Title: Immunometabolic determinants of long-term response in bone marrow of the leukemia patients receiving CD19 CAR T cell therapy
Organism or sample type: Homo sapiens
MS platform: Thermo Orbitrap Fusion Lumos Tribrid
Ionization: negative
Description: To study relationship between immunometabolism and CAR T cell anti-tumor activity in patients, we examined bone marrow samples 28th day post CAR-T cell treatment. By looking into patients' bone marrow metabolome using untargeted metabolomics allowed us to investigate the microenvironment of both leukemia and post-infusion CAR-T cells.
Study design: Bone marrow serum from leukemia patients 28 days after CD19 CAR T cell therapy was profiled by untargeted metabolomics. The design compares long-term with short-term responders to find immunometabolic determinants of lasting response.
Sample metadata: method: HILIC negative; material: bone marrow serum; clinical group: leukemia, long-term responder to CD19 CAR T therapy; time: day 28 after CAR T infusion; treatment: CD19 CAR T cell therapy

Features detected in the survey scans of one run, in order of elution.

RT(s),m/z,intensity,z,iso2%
309,467.1537,8.4e4,-,-
311,556.3526,6.9e5,-,-
311,509.2887,1.2e5,-,-
311,106.0410,9.3e5,1,-
311,177.1285,7.0e4,-,-
311,287.9755,6.7e4,-,-
312,178.2956,1.7e5,-,-
313,178.2979,1.6e5,-,-
313,225.1859,1.3e5,-,-
313,117.0557,3.9e5,-,-
313,787.5979,2.0e5,1,-
313,540.3313,1.6e5,1,-
313,789.6122,1.1e5,-,-
313,507.2731,7.1e4,-,-
315,121.0295,5.2e5,-,-
315,137.0356,1.4e5,-,-
315,759.5668,8.3e5,1,-
315,687.5452,1.3e5,1,-
315,540.3676,1.1e5,1,-
315,685.5301,8.9e4,-,-
316,157.0619,8.3e5,1,-
316,197.0680,7.7e5,1,-
316,112.9882,3.1e5,-,-
316,147.0663,1.9e5,-,-
316,747.5674,1.1e5,-,-
316,328.2318,8.8e4,-,-
316,733.5511,3.1e5,1,-
316,327.1450,1.1e5,-,-
316,566.3832,7.3e4,-,-
318,731.5359,9.5e4,-,-
318,310.1159,8.2e4,-,-
318,122.9757,1.1e6,-,-
318,199.1703,1.2e5,-,-
319,197.1547,1.0e5,-,-
319,285.1260,9.0e4,-,-
319,226.0567,2.4e5,-,-
320,526.3156,4.5e5,1,-
320,129.0193,3.7e5,-,-
320,172.9579,2.5e5,-,-
320,262.9864,1.1e5,-,-
320,173.0455,7.1e4,-,-
320,500.2787,7.1e5,1,-
320,157.0367,4.3e5,-,-
320,245.1031,8.6e4,-,-
320,217.1082,6.4e4,-,-
321,538.3520,5.0e5,1,-
321,206.0822,4.4e5,-,-
321,112.9883,3.4e5,-,-
321,335.1157,3.3e5,1,-
321,206.0670,2.8e5,-,-
321,464.3149,2.4e5,1,-
321,457.2447,1.7e5,1,-
321,334.1193,9.8e4,-,-
321,186.0409,8.2e4,-,-
321,285.0979,7.1e4,-,-
322,277.0540,9.0e5,-,-
322,207.0856,5.1e5,1,-
322,327.1298,4.1e5,1,-
322,447.3332,3.3e5,1,-
322,251.0772,2.8e5,1,-
322,248.0800,1.5e5,-,-
322,89.0262,1.2e5,-,-
322,187.1340,6.8e4,-,-
322,419.3020,1.5e5,-,-
323,474.2630,9.8e4,-,-
323,165.0655,8.6e4,-,-
323,259.1186,6.9e4,-,-
323,286.1524,6.8e4,-,-
323,163.0692,6.6e4,-,-
323,332.0206,1.2e6,1,-
323,217.0424,7.7e5,1,-
323,277.1557,5.2e5,1,-
323,236.0929,1.9e5,-,-
323,209.0666,1.6e5,-,-
323,145.0506,1.0e5,-,-
323,157.0507,7.7e4,-,-
323,295.1034,7.3e4,-,-
323,171.0663,6.4e4,-,-
324,193.0700,2.1e5,-,-
324,202.1084,1.7e5,-,-
324,450.2628,1.6e5,1,-
324,628.3623,1.3e5,1,-
324,192.0667,1.3e5,-,-
324,449.2550,1.2e5,-,-
324,608.3943,9.5e4,-,-
324,143.0350,8.4e4,-,-
324,241.1446,7.5e4,-,-
324,223.1064,7.2e4,-,-
324,630.3783,6.6e4,-,-
324,195.0524,6.5e4,-,-
324,112.9891,2.9e5,-,-
324,626.3474,2.4e5,1,-
324,253.0930,1.7e5,-,-
324,161.0456,1.4e5,-,-
324,215.0925,1.2e5,-,-
324,171.1391,1.1e5,-,-
324,94.9950,9.6e4,-,-
325,278.0574,9.6e4,-,-
325,100.0040,8.6e4,-,-
326,604.3625,1.1e6,1,14
326,528.3100,5.0e5,1,-
326,530.3254,2.5e5,-,-
326,135.0121,2.4e5,-,-
326,565.3626,6.6e4,-,-
326,481.2811,2.2e5,1,-
326,563.3471,6.6e4,-,-
327,568.3626,5.7e5,1,-
327,494.3257,1.5e5,-,-
327,600.3315,1.3e5,-,-
327,173.0720,9.8e4,-,-
327,279.2329,7.6e5,1,-
327,464.3150,5.6e5,-,-
327,158.0823,1.3e5,-,-
327,116.0717,1.0e5,-,-
327,130.0873,1.0e5,-,-
327,622.3728,6.6e4,-,-
328,124.1219,5.8e5,1,-
328,462.2996,5.8e5,-,-
328,172.0979,3.8e5,-,-
328,81.0458,2.2e5,-,-
328,566.3464,1.6e5,-,-
328,78.9590,1.3e5,-,-
328,98.0360,1.2e5,-,-
328,138.5864,1.0e5,-,-
328,138.5898,1.0e5,-,-
328,432.9543,1.0e5,-,-
328,497.1678,8.8e4,-,-
328,564.3315,7.8e4,-,-
328,288.0031,7.4e4,-,-
329,537.3317,4.7e5,1,-
329,566.3831,3.8e5,1,-
329,576.3314,3.5e5,1,-
329,283.1034,2.7e5,-,-
329,178.2961,2.3e5,-,-
329,495.2731,2.0e5,1,-
329,557.3213,1.7e5,-,-
329,530.3023,1.7e5,1,-
329,525.2824,1.6e5,-,-
329,179.0561,1.3e5,-,-
329,492.3468,1.3e5,-,-
329,224.0692,1.1e5,-,-
329,287.9756,6.8e4,-,-
329,409.2363,6.6e4,-,-
329,500.2788,1.1e6,-,-
329,265.0190,5.5e5,-,-
329,540.3314,5.0e5,1,-
329,502.2940,3.1e5,1,-
329,397.2235,2.7e5,1,-
329,598.3737,2.4e5,1,-
329,293.0491,1.4e5,-,-
329,303.2332,9.9e4,-,-
329,646.3604,9.4e4,-,-
330,436.2837,1.3e6,1,-
330,152.0232,2.2e5,-,-
330,466.2944,1.8e5,1,-
330,540.3676,5.2e5,1,-
330,466.3306,2.0e5,-,-
330,108.0203,2.0e5,-,-
331,215.0327,1.5e5,-,-
331,487.3280,6.8e4,-,-
332,526.2938,5.7e5,1,-
332,250.9514,4.1e5,-,-
332,570.3416,3.0e5,-,-
332,214.0217,1.8e5,-,-
332,186.0560,8.9e4,-,-
332,142.0662,8.1e4,-,-
332,296.0997,6.7e4,-,-
332,160.9356,1.1e5,-,-
333,407.1692,6.6e4,-,-
333,502.2938,9.2e5,1,-
333,288.0087,6.5e4,-,-
334,498.2630,2.7e5,-,-
335,583.2568,4.4e5,1,8
335,558.2818,1.8e5,-,-
335,134.8946,1.6e5,-,-
335,602.3087,1.1e5,-,-
335,474.2630,4.6e5,1,-
335,143.1077,7.0e4,-,-
336,320.1140,1.1e5,-,-
336,450.2628,9.9e5,1,-
336,305.0127,9.9e4,-,-
337,216.0335,7.0e5,1,4
338,229.0693,1.1e6,1,-
338,124.1218,4.4e5,-,-
338,215.0732,3.3e5,1,-
338,281.0878,2.9e5,1,-
338,273.0006,1.8e5,-,-
338,270.0049,9.3e4,-,-
338,214.0768,7.3e4,-,-
338,129.0364,7.1e4,-,-
338,185.0431,5.3e5,-,-
338,570.3418,2.9e5,1,-
338,457.2364,2.5e5,-,-
338,160.9987,1.2e5,-,-
338,261.0292,1.2e5,-,-
339,369.1555,4.8e5,1,-
339,188.0177,1.7e5,-,-
339,241.0749,1.6e5,-,-
339,245.0931,1.0e5,-,-
339,163.0069,7.3e4,-,-
